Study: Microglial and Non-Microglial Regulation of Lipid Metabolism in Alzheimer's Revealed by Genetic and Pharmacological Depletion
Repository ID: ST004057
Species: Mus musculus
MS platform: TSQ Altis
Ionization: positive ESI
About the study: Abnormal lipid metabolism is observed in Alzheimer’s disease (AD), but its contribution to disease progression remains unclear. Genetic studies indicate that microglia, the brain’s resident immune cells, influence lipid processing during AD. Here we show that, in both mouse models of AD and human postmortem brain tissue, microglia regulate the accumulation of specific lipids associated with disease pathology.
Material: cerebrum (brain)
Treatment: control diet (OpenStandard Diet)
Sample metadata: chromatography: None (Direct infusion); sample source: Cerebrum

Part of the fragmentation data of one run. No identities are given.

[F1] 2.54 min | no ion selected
(522.207,446)
(591.002,592)
(643.636,866)
(644.407,679)
(657.444,560)
(658.715,440)
(659.511,844)
(743.678,999)
(772.503,436)
(777.558,510)

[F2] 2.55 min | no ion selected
(507.423,290)
(508.325,529)
(524.169,361)
(643.519,433)
(644.493,582)
(657.579,999)
(659.418,242)
(742.984,443)
(777.618,461)
(820.510,240)

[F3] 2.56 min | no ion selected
(508.035,577)
(522.266,497)
(534.169,281)
(643.567,303)
(644.611,283)
(645.528,460)
(657.451,999)
(659.410,319)
(739.491,265)
(777.401,646)

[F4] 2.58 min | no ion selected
(502.078,412)
(508.368,341)
(643.410,999)
(644.460,252)
(655.603,713)
(657.388,765)
(658.440,754)
(659.534,577)
(739.437,480)
(821.442,273)

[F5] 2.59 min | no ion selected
(508.398,330)
(522.426,444)
(536.167,538)
(643.510,479)
(644.436,290)
(656.421,375)
(657.548,999)
(658.500,525)
(777.407,756)
(820.251,351)

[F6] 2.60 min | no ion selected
(508.276,999)
(522.048,187)
(534.124,225)
(643.538,661)
(644.477,313)
(657.423,309)
(658.521,244)
(684.667,168)
(739.631,360)
(819.472,239)

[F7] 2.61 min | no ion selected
(508.253,999)
(522.362,297)
(534.116,285)
(536.368,357)
(655.549,697)
(656.668,377)
(657.467,904)
(739.661,961)
(777.577,938)
(784.583,277)

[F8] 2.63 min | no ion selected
(508.253,267)
(509.498,340)
(533.907,271)
(656.508,314)
(657.701,999)
(658.499,330)
(687.667,278)
(736.528,244)
(777.468,455)
(778.507,408)

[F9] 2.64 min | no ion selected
(532.418,274)
(536.095,265)
(643.544,585)
(657.446,759)
(658.513,609)
(686.632,441)
(739.704,999)
(741.750,297)
(777.541,500)
(849.503,266)

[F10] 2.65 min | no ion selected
(508.248,160)
(536.150,141)
(643.410,107)
(655.576,160)
(657.462,999)
(658.413,79)
(687.583,104)
(743.491,122)
(777.498,196)
(794.753,106)

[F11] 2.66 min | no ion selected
(508.176,355)
(534.082,428)
(643.573,712)
(655.398,246)
(657.468,999)
(658.498,239)
(659.500,250)
(687.493,589)
(777.536,455)
(793.335,256)

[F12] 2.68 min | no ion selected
(508.222,779)
(534.359,305)
(655.564,363)
(657.582,999)
(658.556,595)
(736.649,300)
(743.620,379)
(777.547,264)
(778.512,418)
(848.667,342)
